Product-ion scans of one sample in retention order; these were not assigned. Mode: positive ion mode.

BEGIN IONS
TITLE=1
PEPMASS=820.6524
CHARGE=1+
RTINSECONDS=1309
120.9659 10
146.9817 10
164.0080 14
184.0732 100
343.1942 17
478.3281 11
637.5731 36
657.5703 10
679.5621 37
761.5611 12
END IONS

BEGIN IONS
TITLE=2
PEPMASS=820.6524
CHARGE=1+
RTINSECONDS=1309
184.0485 5
677.7581 6
679.5090 100
761.5386 38
762.5853 36
776.7281 4
777.6201 18
END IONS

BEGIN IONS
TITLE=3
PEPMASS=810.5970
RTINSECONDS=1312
146.9820 93
184.0735 23
605.5508 39
606.5547 7
627.5322 100
628.5368 18
751.5247 79
752.5302 16
810.5991 56
END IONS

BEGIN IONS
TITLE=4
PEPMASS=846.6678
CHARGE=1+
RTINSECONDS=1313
184.0733 100
210.8530 5
381.3594 6
465.7000 7
478.3275 14
506.3472 8
599.8259 6
602.5207 6
663.5982 10
705.5801 12
END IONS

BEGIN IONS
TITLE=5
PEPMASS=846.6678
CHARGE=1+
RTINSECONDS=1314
661.6838 5
705.7011 35
786.7073 8
787.6891 16
788.6810 100
817.2733 6
END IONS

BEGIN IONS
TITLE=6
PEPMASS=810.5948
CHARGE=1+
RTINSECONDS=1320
146.9818 100
184.0733 5
467.2536 6
605.5504 48
627.5317 69
751.5245 19
810.5988 8
END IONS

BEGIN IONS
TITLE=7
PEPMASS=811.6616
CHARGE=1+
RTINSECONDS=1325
184.0317 49
185.0671 4
628.5433 16
629.5553 5
751.8660 15
752.5964 100
753.5225 31
793.6729 6
794.6719 5
END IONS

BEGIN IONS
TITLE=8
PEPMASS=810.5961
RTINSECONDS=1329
146.9818 86
184.0733 10
467.2521 4
605.5499 44
626.5746 7
627.5312 100
750.5693 6
751.5233 66
810.5980 39
END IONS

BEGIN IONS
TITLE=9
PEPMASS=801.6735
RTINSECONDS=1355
184.0471 100
185.0107 26
186.0163 7
783.6841 25
END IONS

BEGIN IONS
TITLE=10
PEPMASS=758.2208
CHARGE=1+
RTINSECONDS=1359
149.0450 63
221.0846 49
225.0432 29
281.0512 100
299.0619 78
341.0182 67
355.0703 54
359.0286 56
415.0370 64
429.0891 20
END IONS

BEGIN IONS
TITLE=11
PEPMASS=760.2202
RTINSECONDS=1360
149.0449 41
184.0733 100
221.0845 27
281.0510 53
283.0483 25
299.0618 40
341.0180 28
355.0702 26
415.0370 23
417.0350 31
END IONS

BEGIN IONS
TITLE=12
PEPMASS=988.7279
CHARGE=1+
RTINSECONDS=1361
646.7190 31
821.8067 20
848.7795 8
903.6886 8
905.0010 6
906.7304 11
928.5859 10
969.9568 7
970.7604 75
988.7173 100
END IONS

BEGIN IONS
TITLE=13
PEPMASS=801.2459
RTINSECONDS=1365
184.0255 100
184.9975 15
659.6856 8
782.6467 16
783.7543 6
END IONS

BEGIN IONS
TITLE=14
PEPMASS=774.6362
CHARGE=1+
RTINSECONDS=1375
184.0217 100
633.5874 14
END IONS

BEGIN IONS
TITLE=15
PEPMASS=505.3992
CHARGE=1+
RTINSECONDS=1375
407.3551 6
445.3481 8
447.2808 7
459.5597 8
463.5022 6
469.5153 14
477.5453 5
487.4432 100
488.3388 6
497.2983 10
END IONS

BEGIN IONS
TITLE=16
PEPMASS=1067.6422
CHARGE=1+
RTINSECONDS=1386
787.3314 15
843.3928 74
899.4555 92
955.5179 100
1011.5805 20
END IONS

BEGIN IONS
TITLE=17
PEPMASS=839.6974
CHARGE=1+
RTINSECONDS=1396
184.0156 100
656.5462 6
779.6302 14
780.5522 34
821.7504 26
END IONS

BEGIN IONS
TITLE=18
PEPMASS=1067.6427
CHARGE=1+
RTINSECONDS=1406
899.4557 22
955.5178 100
1011.5803 10
END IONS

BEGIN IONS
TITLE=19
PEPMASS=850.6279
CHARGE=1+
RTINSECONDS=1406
146.9818 14
184.0733 48
666.6152 34
667.6193 100
709.6127 4
790.6084 12
791.6114 48
END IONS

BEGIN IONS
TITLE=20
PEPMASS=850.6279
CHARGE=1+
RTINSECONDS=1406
667.6003 5
709.5873 100
790.6023 56
791.5700 100
850.6276 8
END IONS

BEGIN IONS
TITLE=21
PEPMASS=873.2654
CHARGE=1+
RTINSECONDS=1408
120.9661 38
146.9818 21
164.0083 70
184.0731 32
423.3828 9
709.6088 27
710.6158 11
731.5934 100
732.5976 62
813.5806 13
END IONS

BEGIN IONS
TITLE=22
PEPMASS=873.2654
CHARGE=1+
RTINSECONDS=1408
689.7119 8
690.6688 11
731.6318 100
732.6351 52
749.7349 9
750.7528 5
813.6490 58
814.7180 34
829.6241 98
830.7635 43
END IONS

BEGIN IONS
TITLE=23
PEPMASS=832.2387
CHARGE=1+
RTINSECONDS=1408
149.0448 28
184.0733 16
221.0843 44
281.0509 41
285.0094 17
299.0616 33
341.0178 23
355.0699 100
359.0283 19
415.0365 23
END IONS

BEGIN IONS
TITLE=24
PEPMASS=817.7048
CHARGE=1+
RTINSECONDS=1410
184.0715 100
185.0580 26
186.0801 9
799.6983 13
END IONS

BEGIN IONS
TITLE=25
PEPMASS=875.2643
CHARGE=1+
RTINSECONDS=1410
184.1322 35
564.5198 7
691.7001 21
733.7801 18
734.8065 11
813.3877 12
815.6510 41
816.8027 100
831.6874 20
845.6988 15
END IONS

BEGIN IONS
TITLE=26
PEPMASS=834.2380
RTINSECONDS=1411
149.0448 34
221.0842 54
239.0943 17
281.0507 43
299.0617 33
355.0699 100
356.0708 57
357.0677 72
415.0358 18
417.0346 19
END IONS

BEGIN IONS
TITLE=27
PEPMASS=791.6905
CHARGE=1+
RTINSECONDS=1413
183.9792 100
184.9826 23
185.9777 7
666.5893 19
667.5812 20
773.7397 7
END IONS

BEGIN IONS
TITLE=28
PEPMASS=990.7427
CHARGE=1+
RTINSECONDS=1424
648.8076 13
666.8027 16
823.6278 100
824.6586 8
887.6611 14
905.6896 17
908.8060 38
930.6937 11
932.7503 10
972.7116 50
END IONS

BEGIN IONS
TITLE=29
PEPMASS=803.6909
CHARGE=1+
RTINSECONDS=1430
184.0748 100
185.0481 13
784.6508 5
785.8086 11
END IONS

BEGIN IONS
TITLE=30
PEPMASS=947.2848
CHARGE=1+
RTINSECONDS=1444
552.3325 5
794.3583 7
864.6865 100
865.7645 32
879.5334 8
886.7920 4
887.7132 6
888.6272 8
928.7820 7
929.7270 7
END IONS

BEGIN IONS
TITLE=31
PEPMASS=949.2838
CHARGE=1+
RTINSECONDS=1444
837.8533 5
845.6469 6
863.6155 100
864.7733 52
866.6370 38
867.7269 25
889.7679 5
END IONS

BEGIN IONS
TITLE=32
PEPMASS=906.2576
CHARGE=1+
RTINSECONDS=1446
149.0449 48
221.0845 67
225.0430 40
239.0948 27
281.0511 47
299.0618 42
341.0179 74
355.0701 100
359.0285 65
429.0888 29
END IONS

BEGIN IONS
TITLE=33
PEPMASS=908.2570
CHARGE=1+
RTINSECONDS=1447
149.0449 76
221.0846 100
225.0434 54
281.0511 55
299.0618 43
341.0182 81
355.0703 86
356.0692 42
357.0679 54
359.0287 64
END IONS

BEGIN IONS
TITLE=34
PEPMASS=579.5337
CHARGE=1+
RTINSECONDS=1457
123.0680 4
137.1057 5
239.1956 24
249.2308 5
267.2292 15
301.0919 7
453.3473 6
561.5104 6
562.5410 4
579.5283 100
END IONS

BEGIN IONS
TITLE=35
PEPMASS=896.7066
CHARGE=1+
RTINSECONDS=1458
184.0560 34
528.2757 6
711.6516 6
820.7951 9
836.7436 4
837.8256 7
838.7391 100
896.7023 88
END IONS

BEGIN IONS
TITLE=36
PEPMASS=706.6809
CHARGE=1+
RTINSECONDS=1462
454.2252 7
579.4918 22
580.3534 100
581.4127 19
630.6545 36
648.6717 65
688.6382 11
689.7019 5
END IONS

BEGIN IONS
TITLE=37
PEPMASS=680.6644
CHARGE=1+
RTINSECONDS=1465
311.3080 3
398.3226 3
604.5158 22
620.6617 2
622.5458 33
624.3900 3
644.7598 9
662.6716 34
663.6407 10
680.6664 100
END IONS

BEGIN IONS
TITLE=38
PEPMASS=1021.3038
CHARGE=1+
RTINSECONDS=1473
491.5391 6
638.5207 6
838.9780 9
839.8085 100
896.8297 7
936.4597 7
939.4173 7
945.7031 59
963.6057 17
985.8338 7
END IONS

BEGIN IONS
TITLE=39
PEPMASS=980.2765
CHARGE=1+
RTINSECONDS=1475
149.0448 75
221.0843 94
225.0429 53
239.0949 34
281.0509 100
299.0615 78
341.0177 88
355.0699 98
359.0281 72
415.0359 52
END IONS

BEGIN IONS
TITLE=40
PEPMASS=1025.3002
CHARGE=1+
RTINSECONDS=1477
446.1838 38
691.7397 49
768.7004 38
857.4103 44
899.9274 32
940.1658 100
957.8523 41
965.7144 40
995.8029 37
1008.9089 42
END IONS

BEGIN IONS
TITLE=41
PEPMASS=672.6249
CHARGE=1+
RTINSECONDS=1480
654.8162 100
END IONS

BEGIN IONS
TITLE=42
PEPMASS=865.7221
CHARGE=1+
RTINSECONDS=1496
146.9814 19
184.0734 8
262.2009 7
355.0547 7
379.9682 7
487.0003 7
681.3599 7
682.6450 100
782.6902 7
806.6380 38
END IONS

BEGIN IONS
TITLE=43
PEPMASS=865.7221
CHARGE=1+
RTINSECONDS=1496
682.7356 4
806.6949 100
END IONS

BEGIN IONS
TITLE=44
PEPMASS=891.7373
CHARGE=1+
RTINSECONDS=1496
117.1283 15
181.8143 16
189.8477 14
261.1773 12
306.1755 15
697.1954 14
708.6622 100
793.9733 16
832.6542 32
END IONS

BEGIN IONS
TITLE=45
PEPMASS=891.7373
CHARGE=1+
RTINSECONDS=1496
609.4265 7
708.6426 7
804.6552 5
807.0989 6
809.6656 14
823.6895 5
831.7560 13
832.6403 100
833.4290 5
848.5137 6
END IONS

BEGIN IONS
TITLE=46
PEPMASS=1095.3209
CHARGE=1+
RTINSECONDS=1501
512.4174 32
699.6907 52
780.9522 30
814.3905 61
821.7360 33
1005.7247 74
1010.7057 40
1075.1724 100
1076.8335 74
1077.9626 93
END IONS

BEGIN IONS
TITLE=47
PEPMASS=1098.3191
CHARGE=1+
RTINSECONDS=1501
516.7710 79
763.9127 73
816.2518 39
993.0613 36
1012.8246 29
1039.7234 65
1040.8086 94
1062.8201 66
1079.9498 100
1081.4961 42
END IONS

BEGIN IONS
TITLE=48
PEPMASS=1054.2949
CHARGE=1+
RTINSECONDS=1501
149.0448 70
221.0842 86
225.0431 53
281.0508 66
285.0097 36
299.0615 59
341.0175 46
355.0698 100
356.0692 47
359.0282 39
END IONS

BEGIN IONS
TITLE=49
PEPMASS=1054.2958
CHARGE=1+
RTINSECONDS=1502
149.0448 56
221.0842 83
225.0427 39
281.0508 72
285.0096 25
299.0614 63
341.0177 51
355.0701 100
359.0283 45
415.0363 33
END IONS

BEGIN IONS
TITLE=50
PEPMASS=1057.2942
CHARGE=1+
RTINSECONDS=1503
281.0419 44
282.0826 41
283.0093 31
355.0655 99
356.0996 92
357.1000 100
429.1549 50
430.1387 45
431.1609 36
505.2425 33
END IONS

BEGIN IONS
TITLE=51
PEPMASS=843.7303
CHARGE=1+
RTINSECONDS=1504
184.0650 100
825.7760 27
END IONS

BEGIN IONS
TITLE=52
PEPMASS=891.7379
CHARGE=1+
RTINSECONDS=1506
576.6298 16
592.6959 18
609.5719 39
610.6294 18
611.5254 13
637.7465 19
806.6838 21
809.7543 17
832.6625 100
833.7550 25
END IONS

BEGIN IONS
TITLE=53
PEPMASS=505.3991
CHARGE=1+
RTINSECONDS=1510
329.3564 18
365.0216 6
445.3010 11
447.2977 40
449.2942 10
459.3990 14
487.5033 100
488.4480 25
496.6924 15
497.4730 7
END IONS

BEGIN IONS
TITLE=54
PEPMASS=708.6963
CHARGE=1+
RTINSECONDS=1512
632.7034 60
650.6246 100
651.7905 5
690.7179 8
END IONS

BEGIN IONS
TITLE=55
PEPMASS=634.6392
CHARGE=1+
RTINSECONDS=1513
252.2687 10
253.2719 11
264.2684 73
265.2717 100
266.2742 29
282.2791 17
283.2823 23
284.2846 7
616.6353 9
634.6431 6
END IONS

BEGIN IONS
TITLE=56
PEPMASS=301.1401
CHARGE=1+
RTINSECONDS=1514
191.1759 5
201.2392 3
219.0988 4
240.1662 3
241.1076 13
242.2449 5
255.1733 9
282.2465 3
283.1836 21
301.1372 100
END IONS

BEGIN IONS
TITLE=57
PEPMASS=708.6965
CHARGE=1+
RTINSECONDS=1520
339.3171 23
341.2650 28
409.4500 29
437.4163 14
541.5137 13
632.6373 61
650.5729 94
673.6446 74
690.7490 42
691.6933 100
END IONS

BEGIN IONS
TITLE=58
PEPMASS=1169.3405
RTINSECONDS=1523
403.4017 87
941.3531 46
1045.3815 98
1082.7754 100
1083.4011 41
1108.6531 53
1113.7886 83
1124.7988 93
1149.0383 76
1151.7870 64
END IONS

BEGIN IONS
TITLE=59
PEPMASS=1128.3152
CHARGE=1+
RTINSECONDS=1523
149.0449 76
221.0844 100
225.0429 61
281.0510 72
285.0095 36
299.0617 59
341.0183 69
355.0701 92
356.0703 44
359.0284 58
END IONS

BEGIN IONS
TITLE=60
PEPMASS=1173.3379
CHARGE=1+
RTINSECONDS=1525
623.2979 66
838.4666 100
875.8023 81
954.8035 43
1011.8476 90
1095.3773 45
1117.5503 58
1120.1478 44
1128.9531 85
1156.0435 56
END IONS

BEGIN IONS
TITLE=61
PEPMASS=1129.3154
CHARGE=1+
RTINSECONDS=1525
149.0449 95
221.0844 100
225.0430 63
281.0510 81
299.0616 54
341.0179 57
355.0697 87
356.0709 46
357.0688 36
359.0289 42
END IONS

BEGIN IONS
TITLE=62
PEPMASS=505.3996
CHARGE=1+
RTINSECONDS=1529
253.0425 13
277.3060 11
329.2315 16
420.7894 19
437.1224 13
446.2055 13
447.2353 31
469.4356 21
487.4508 100
488.4361 22
END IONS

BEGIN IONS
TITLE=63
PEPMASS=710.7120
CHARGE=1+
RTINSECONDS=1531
245.1811 5
297.2793 9
311.2940 100
325.3101 56
339.3242 9
342.2149 5
343.2238 5
353.9020 4
381.7415 4
605.5438 5
END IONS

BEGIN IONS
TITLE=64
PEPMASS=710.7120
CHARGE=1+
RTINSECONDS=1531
311.2714 100
325.3674 58
411.2952 21
437.3828 7
643.0115 7
651.7858 9
652.6528 39
692.0701 9
692.7560 38
693.6751 30
END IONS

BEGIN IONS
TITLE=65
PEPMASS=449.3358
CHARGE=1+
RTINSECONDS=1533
141.0800 86
142.1443 50
143.0768 24
289.2916 34
290.2368 60
291.2474 91
309.2243 24
367.0336 18
391.1605 25
431.4208 100
END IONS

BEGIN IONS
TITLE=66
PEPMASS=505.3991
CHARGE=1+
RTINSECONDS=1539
329.2327 13
357.1934 11
423.0728 11
445.2160 19
447.2768 26
486.5674 18
487.5617 97
496.5737 23
497.3634 17
505.4041 100
END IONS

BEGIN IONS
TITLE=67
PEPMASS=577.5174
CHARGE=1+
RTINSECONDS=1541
135.0479 10
137.0517 7
149.1702 8
151.0891 8
239.1770 47
247.1800 21
265.1974 100
321.2446 35
503.4800 20
559.5856 12
END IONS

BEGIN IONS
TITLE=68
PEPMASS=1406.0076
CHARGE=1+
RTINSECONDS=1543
553.6478 64
577.6208 74
858.9513 65
1095.8540 79
1321.1388 74
1346.0604 100
1364.6569 61
1372.1085 65
1388.1932 88
1389.0079 69
END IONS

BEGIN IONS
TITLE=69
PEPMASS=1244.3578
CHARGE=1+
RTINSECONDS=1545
739.9037 21
828.5021 10
909.5972 28
910.8630 41
923.6085 7
971.3461 18
1159.9199 13
1184.7328 68
1226.6779 100
1228.0768 22
END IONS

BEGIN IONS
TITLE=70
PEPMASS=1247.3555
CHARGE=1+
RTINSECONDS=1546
530.3500 76
885.8536 75
1055.7368 38
1133.0507 100
1140.1790 55
1162.2533 44
1200.0406 32
END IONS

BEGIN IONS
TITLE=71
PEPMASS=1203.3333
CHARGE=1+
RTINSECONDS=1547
281.1175 60
341.0851 39
355.0822 89
356.1096 29
429.0541 100
430.0803 53
431.1213 39
503.1265 36
504.1695 34
505.1797 52
END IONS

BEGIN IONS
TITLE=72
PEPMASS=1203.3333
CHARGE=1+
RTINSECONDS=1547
281.0187 62
325.1196 26
341.1517 62
355.0933 78
356.1357 39
429.0988 100
430.1440 60
503.0890 66
504.2393 37
1186.2637 27
END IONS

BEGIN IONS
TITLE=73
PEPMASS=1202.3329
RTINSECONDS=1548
266.8824 11
281.0024 38
325.0059 11
341.0423 34
355.0266 65
415.0525 12
429.0304 100
503.0079 58
1183.9811 11
1185.1350 8
END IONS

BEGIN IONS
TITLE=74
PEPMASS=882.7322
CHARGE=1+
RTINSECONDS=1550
197.0076 100
237.1260 7
599.5107 5
681.6263 37
865.6588 45
END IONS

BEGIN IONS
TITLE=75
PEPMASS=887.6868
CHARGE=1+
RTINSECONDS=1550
872.6677 100
END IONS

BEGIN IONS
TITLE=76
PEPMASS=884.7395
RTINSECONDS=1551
95.0853 6
109.1010 5
121.1010 5
149.1326 4
197.0807 100
198.0840 41
199.0853 8
END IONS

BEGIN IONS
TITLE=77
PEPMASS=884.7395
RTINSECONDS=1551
196.9713 100
198.1097 45
556.5723 13
601.5829 17
603.4905 13
682.6667 15
683.6053 51
743.8081 23
797.6417 15
867.6718 83
END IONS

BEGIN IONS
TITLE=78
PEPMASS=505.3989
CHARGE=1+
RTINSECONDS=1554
252.9377 37
329.3039 27
420.2168 21
445.3405 36
447.2465 66
449.2911 18
463.4597 19
487.4964 100
488.4719 42
496.2618 33
END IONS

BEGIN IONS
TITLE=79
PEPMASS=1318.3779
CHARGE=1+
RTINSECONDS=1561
571.7142 24
750.5804 42
988.9575 33
1151.6091 52
1202.0841 54
1232.9000 34
1251.0573 34
1261.1572 47
1282.1085 100
1300.0940 29
END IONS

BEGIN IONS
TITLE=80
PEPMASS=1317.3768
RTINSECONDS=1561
731.2290 32
758.5952 24
983.2950 35
1177.5953 32
1232.7937 100
1256.9933 83
1298.8921 44
1299.9026 28
1301.1670 32
1308.8817 40
END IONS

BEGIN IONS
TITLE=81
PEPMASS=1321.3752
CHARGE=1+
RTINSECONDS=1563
662.7557 32
899.7443 100
972.9890 46
1000.9049 79
1045.5973 45
1157.4308 37
1185.3851 42
1252.9369 29
1274.9896 66
1303.9130 36
END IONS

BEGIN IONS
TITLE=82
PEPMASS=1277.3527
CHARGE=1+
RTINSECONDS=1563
281.0699 29
341.1087 32
355.1288 100
356.0419 40
357.1484 22
429.0821 92
430.1160 40
431.0768 36
503.0985 42
504.1512 26
END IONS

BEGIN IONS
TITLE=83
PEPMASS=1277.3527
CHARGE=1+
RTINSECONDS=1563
281.0436 40
324.9984 20
341.0497 30
355.0264 100
356.0757 37
429.0775 82
430.0798 43
503.0446 42
504.1450 35
1260.1277 30
END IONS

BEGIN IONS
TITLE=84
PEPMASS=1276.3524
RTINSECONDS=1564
281.0907 34
325.0353 14
326.9405 9
340.9649 32
355.0648 97
415.0119 10
429.0735 100
503.0422 60
577.1624 7
1259.1318 13
END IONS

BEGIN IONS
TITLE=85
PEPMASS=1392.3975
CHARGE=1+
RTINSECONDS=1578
365.2911 15
469.0410 16
898.7267 24
1136.7166 44
1166.8519 36
1250.6913 36
1308.1470 100
1308.8108 57
1362.8025 42
1374.0651 17
END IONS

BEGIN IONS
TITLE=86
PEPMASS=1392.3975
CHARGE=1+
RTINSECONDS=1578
843.6267 42
861.6238 100
1171.4985 60
1257.1438 41
1260.9594 88
1274.4695 68
1323.3473 57
1332.7306 53
1346.1689 69
1376.0389 49
END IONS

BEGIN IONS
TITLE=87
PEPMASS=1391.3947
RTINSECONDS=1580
515.2928 66
888.1312 65
1041.9124 77
1224.0654 54
1252.5714 86
1306.0610 100
1326.1969 71
1326.8893 54
1334.2839 56
1374.1166 65
END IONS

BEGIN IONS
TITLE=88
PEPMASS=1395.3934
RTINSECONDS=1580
573.6556 78
817.8210 55
821.5287 79
847.5165 45
849.3967 74
1175.2683 26
1245.8105 27
1328.0238 19
1359.5221 100
1376.8907 33
END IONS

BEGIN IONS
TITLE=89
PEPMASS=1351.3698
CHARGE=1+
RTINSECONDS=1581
340.9414 45
355.0348 86
356.0450 48
357.0683 18
415.0732 18
429.0333 100
430.0496 43
431.1270 33
503.1660 39
504.0911 28
END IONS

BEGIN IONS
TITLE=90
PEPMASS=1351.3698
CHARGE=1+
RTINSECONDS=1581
281.0786 29
324.9793 21
341.0889 40
355.1029 97
356.1054 29
429.0800 100
430.0429 44
503.1170 43
504.1149 30
1334.1736 17
END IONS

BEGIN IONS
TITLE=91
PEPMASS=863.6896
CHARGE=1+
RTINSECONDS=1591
197.0652 100
611.5825 12
653.6011 16
667.6338 34
679.6882 16
713.5829 13
781.7007 25
831.7158 51
832.7938 17
845.7433 39
END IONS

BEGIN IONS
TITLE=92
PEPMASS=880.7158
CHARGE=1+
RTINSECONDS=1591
311.2221 7
533.4891 7
535.5142 100
559.5096 5
595.5613 6
609.5536 9
621.6449 6
798.6711 11
845.8480 4
863.7134 44
END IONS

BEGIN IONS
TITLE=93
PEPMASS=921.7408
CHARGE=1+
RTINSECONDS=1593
547.4822 33
548.4601 44
574.5026 6
599.4645 10
600.5059 14
622.5582 6
649.4778 17
650.5008 37
886.6470 6
904.7552 100
END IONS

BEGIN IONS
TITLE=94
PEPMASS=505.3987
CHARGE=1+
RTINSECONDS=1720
223.1361 18
253.1712 14
311.3192 14
329.2187 22
392.7609 17
445.3097 39
447.3064 23
487.4419 100
488.3470 70
497.0470 34
END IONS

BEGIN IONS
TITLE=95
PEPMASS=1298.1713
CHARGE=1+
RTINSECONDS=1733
357.2315 3
520.6909 2
673.7488 3
963.9604 20
1078.8701 1
1239.9778 2
1280.3081 1
1281.1776 3
1281.9941 2
1298.1615 100
END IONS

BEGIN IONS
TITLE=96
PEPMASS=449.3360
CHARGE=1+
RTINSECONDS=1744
99.1241 19
141.1562 80
150.0355 14
288.9561 28
290.0609 100
291.0979 88
308.3328 38
309.0901 19
367.2803 15
431.3160 54
END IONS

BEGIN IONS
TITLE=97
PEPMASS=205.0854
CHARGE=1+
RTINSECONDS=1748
97.0881 27
103.1023 28
159.9980 100
162.1274 39
END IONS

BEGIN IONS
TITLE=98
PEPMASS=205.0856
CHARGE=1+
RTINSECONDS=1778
115.9834 27
121.8424 30
145.9822 75
146.9121 68
159.9981 100
162.1277 75
172.0895 29
183.0467 26
205.0885 61
END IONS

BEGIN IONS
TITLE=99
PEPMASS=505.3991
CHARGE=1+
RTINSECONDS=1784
371.1793 12
420.0803 12
421.1644 11
423.1273 17
437.1854 24
445.0591 36
447.2377 100
462.9811 30
487.5629 23
488.4941 26
END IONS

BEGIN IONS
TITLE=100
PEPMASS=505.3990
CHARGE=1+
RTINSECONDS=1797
211.1316 16
239.0487 16
421.0769 26
423.0252 21
423.9351 16
437.0248 42
445.2908 44
447.0617 100
464.1916 27
487.3149 71
END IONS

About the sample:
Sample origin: Homo sapiens
Instrument: LTQ Orbitrap Velos
Run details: method: positive ion mode lipidomics, LC-MS/MS; material: cultured cells (lipid extract); treatment: Zika virus infection; time: 24 h post infection; strain: Huh7 cell line
Project: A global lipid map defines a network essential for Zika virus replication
